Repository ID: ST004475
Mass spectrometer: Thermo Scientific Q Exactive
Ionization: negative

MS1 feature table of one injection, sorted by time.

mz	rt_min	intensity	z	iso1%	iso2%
728.878	5.61	6.2e4	-	-	-
139.976	5.61	6.0e4	-	-	-
604.865	5.61	5.9e4	-	-	-
332.953	5.61	5.2e4	-	-	-
608.911	5.61	5.1e4	-	-	-
631.905	5.61	4.9e4	-	-	-
301.000	5.61	4.7e4	-	-	-
730.876	5.61	4.5e4	-	-	-
212.957	5.62	6.7e4	-	-	-
256.947	5.62	6.2e4	-	-	-
339.972	5.62	4.7e4	-	-	-
314.980	5.63	3.0e5	-	-	-
337.974	5.63	2.0e5	-	-	-
412.957	5.63	1.8e5	1	7	20
158.970	5.63	1.7e5	-	-	-
299.002	5.63	1.6e5	-	-	-
490.857	5.63	7.9e4	-	-	-
76.012	5.63	4.1e4	-	-	-
155.501	5.63	4.1e4	-	-	-
534.904	5.63	3.7e4	-	-	-
240.998	5.63	3.7e4	-	-	-
147.068	5.64	2.3e5	-	-	-
418.974	5.64	1.3e5	-	-	-
114.980	5.64	1.1e5	-	-	-
294.903	5.64	1.0e5	-	-	-
392.880	5.64	9.6e4	-	-	-
294.960	5.64	9.4e4	-	-	-
156.935	5.64	4.3e4	-	-	-
244.113	5.64	4.2e4	-	-	-
157.040	5.64	4.2e4	-	-	-
453.896	5.64	3.7e4	-	-	-
492.855	5.64	3.6e4	-	-	-
553.322	5.65	3.3e4	-	-	-
157.020	5.65	1.5e5	-	-	-
92.034	5.65	5.2e4	-	-	-
156.959	5.65	4.0e4	-	-	-
375.202	5.66	6.3e4	-	-	-
158.082	5.66	4.8e4	-	-	-
136.967	5.66	4.3e4	-	-	-
152.035	5.66	4.1e4	-	-	-
90.019	5.66	3.9e4	-	-	-
177.092	5.66	3.4e4	-	-	-
322.001	5.66	3.3e4	-	-	-
180.957	5.67	1.8e5	-	-	-
215.051	5.67	1.0e5	-	-	-
137.036	5.67	9.7e4	-	-	-
95.050	5.67	6.8e4	-	-	-
516.951	5.67	6.7e4	-	-	-
347.171	5.67	4.7e4	-	-	-
105.038	5.67	4.3e4	-	-	-
221.155	5.67	3.9e4	-	-	-
359.171	5.67	3.8e4	-	-	-
435.224	5.67	3.7e4	-	-	-
153.056	5.67	3.3e4	-	-	-
572.860	5.67	3.2e4	-	-	-
183.060	5.67	3.2e4	-	-	-
275.114	5.67	2.8e4	-	-	-
155.072	5.68	3.0e5	-	-	-
159.965	5.68	2.8e5	-	-	-
113.061	5.68	2.7e5	-	-	-
97.066	5.68	1.9e5	-	-	-
216.028	5.68	1.6e5	-	-	-
99.045	5.68	1.5e5	-	-	-
363.203	5.68	1.4e5	-	-	-
305.161	5.68	1.2e5	-	-	-
379.197	5.68	1.2e5	-	-	-
259.119	5.68	1.1e5	-	-	-
421.244	5.68	9.7e4	-	-	-
156.971	5.68	9.4e4	-	-	-
205.989	5.68	8.8e4	-	-	-
391.197	5.68	8.5e4	-	-	-
437.239	5.68	8.0e4	-	-	-
182.955	5.68	7.9e4	-	-	-
111.045	5.68	7.1e4	-	-	-
321.156	5.68	6.5e4	-	-	-
352.213	5.68	6.4e4	-	-	-
217.108	5.68	6.4e4	-	-	-
241.108	5.68	5.9e4	-	-	-
139.076	5.68	5.9e4	-	-	-
377.218	5.68	5.9e4	-	-	-
433.244	5.68	5.4e4	-	-	-
275.150	5.68	5.2e4	-	-	-
346.260	5.68	5.1e4	-	-	-
477.271	5.68	5.1e4	-	-	-
405.213	5.68	5.0e4	-	-	-
535.312	5.68	4.9e4	-	-	-
94.030	5.68	4.9e4	-	-	-
335.171	5.68	4.8e4	-	-	-
315.145	5.68	4.7e4	-	-	-
345.192	5.68	4.7e4	-	-	-
331.176	5.68	4.6e4	-	-	-
357.192	5.68	4.6e4	-	-	-
161.082	5.68	4.6e4	-	-	-
403.264	5.68	4.5e4	-	-	-
393.214	5.68	4.5e4	-	-	-
373.187	5.68	4.4e4	-	-	-
417.213	5.68	4.3e4	-	-	-
449.239	5.68	4.3e4	-	-	-
401.218	5.68	4.1e4	-	-	-
185.076	5.68	3.9e4	-	-	-
184.098	5.68	3.8e4	-	-	-
195.103	5.68	3.6e4	-	-	-
451.254	5.68	3.6e4	-	-	-
297.243	5.68	3.5e4	-	-	-
329.161	5.68	3.5e4	-	-	-
359.207	5.68	3.5e4	-	-	-
120.987	5.68	3.4e4	-	-	-
141.030	5.68	3.4e4	-	-	-
387.202	5.68	3.3e4	-	-	-
152.047	5.68	3.2e4	-	-	-
213.113	5.68	3.2e4	-	-	-
247.119	5.68	3.1e4	-	-	-
245.139	5.68	3.0e4	-	-	-
435.260	5.68	2.9e4	-	-	-
459.326	5.69	1.9e5	1	45	-
105.955	5.69	1.9e5	-	-	-
120.038	5.69	1.3e5	-	-	-
168.067	5.69	1.3e5	-	-	-
311.169	5.69	1.1e5	-	-	-
317.160	5.69	8.9e4	-	-	-
325.184	5.69	8.7e4	-	-	-
148.907	5.69	8.5e4	-	-	-
118.041	5.69	8.2e4	-	-	-
177.077	5.69	7.9e4	-	-	-
419.229	5.69	7.8e4	-	-	-
361.187	5.69	7.2e4	-	-	-
333.156	5.69	6.6e4	-	-	-
519.347	5.69	6.5e4	1	33	-
243.124	5.69	6.0e4	-	-	-
124.007	5.69	6.0e4	-	-	-
403.234	5.69	5.8e4	-	-	-
273.134	5.69	5.5e4	-	-	-
204.968	5.69	5.4e4	-	-	-
299.150	5.69	5.1e4	-	-	-
151.051	5.69	5.0e4	-	-	-
277.129	5.69	5.0e4	-	-	-
415.234	5.69	4.9e4	-	-	-
301.166	5.69	4.8e4	-	-	-
461.276	5.69	4.6e4	-	-	-
187.097	5.69	4.6e4	-	-	-
479.286	5.69	4.5e4	-	-	-
151.061	5.69	4.3e4	-	-	-
175.061	5.69	3.9e4	-	-	-
233.103	5.69	3.8e4	-	-	-
230.103	5.69	3.8e4	-	-	-
319.176	5.69	3.8e4	-	-	-
495.281	5.69	3.8e4	-	-	-
321.192	5.69	3.8e4	-	-	-
475.254	5.69	3.7e4	-	-	-
303.145	5.69	3.5e4	-	-	-
206.966	5.69	3.4e4	-	-	-
164.035	5.69	3.4e4	-	-	-
180.038	5.69	3.4e4	-	-	-
109.030	5.69	3.4e4	-	-	-
235.182	5.69	3.4e4	-	-	-
185.093	5.69	3.3e4	-	-	-
191.108	5.69	3.2e4	-	-	-
447.260	5.69	3.0e4	-	-	-
219.087	5.69	3.0e4	-	-	-
143.035	5.69	3.0e4	-	-	-
303.181	5.69	3.0e4	-	-	-
289.129	5.69	3.0e4	-	-	-
138.056	5.69	3.0e4	-	-	-
491.285	5.69	3.0e4	-	-	-
140.036	5.69	3.0e4	-	-	-
285.182	5.69	2.9e4	-	-	-
445.244	5.69	2.8e4	-	-	-
150.002	5.70	1.6e5	-	-	-
224.166	5.70	9.4e4	-	-	-
128.045	5.70	8.4e4	-	-	-
82.041	5.70	8.1e4	-	-	-
215.092	5.70	5.8e4	-	-	-
203.092	5.70	5.5e4	-	-	-
110.025	5.70	4.6e4	-	-	-
166.051	5.70	4.2e4	-	-	-
261.134	5.70	4.0e4	-	-	-
167.071	5.70	3.7e4	-	-	-
474.883	5.70	3.5e4	-	-	-
125.061	5.70	3.3e4	-	-	-
225.113	5.70	3.2e4	-	-	-
139.051	5.70	3.2e4	-	-	-
105.961	5.70	3.0e4	-	-	-
183.992	5.70	2.9e4	-	-	-
281.108	5.71	1.4e5	-	-	-
123.057	5.71	1.4e5	-	-	-
179.919	5.71	1.1e5	-	-	-
137.025	5.71	8.9e4	-	-	-
88.004	5.71	6.0e4	-	-	-
159.102	5.71	5.3e4	-	-	-
181.917	5.71	4.9e4	-	-	-
110.036	5.71	4.3e4	-	-	-
181.135	5.71	3.5e4	-	-	-
77.015	5.71	3.0e4	-	-	-
173.045	5.71	2.9e4	-	-	-
126.056	5.72	1.4e5	-	-	-
95.025	5.72	1.0e5	-	-	-
82.030	5.72	5.9e4	-	-	-
376.906	5.72	4.8e4	-	-	-
253.086	5.72	4.4e4	-	-	-
87.020	5.72	4.1e4	-	-	-
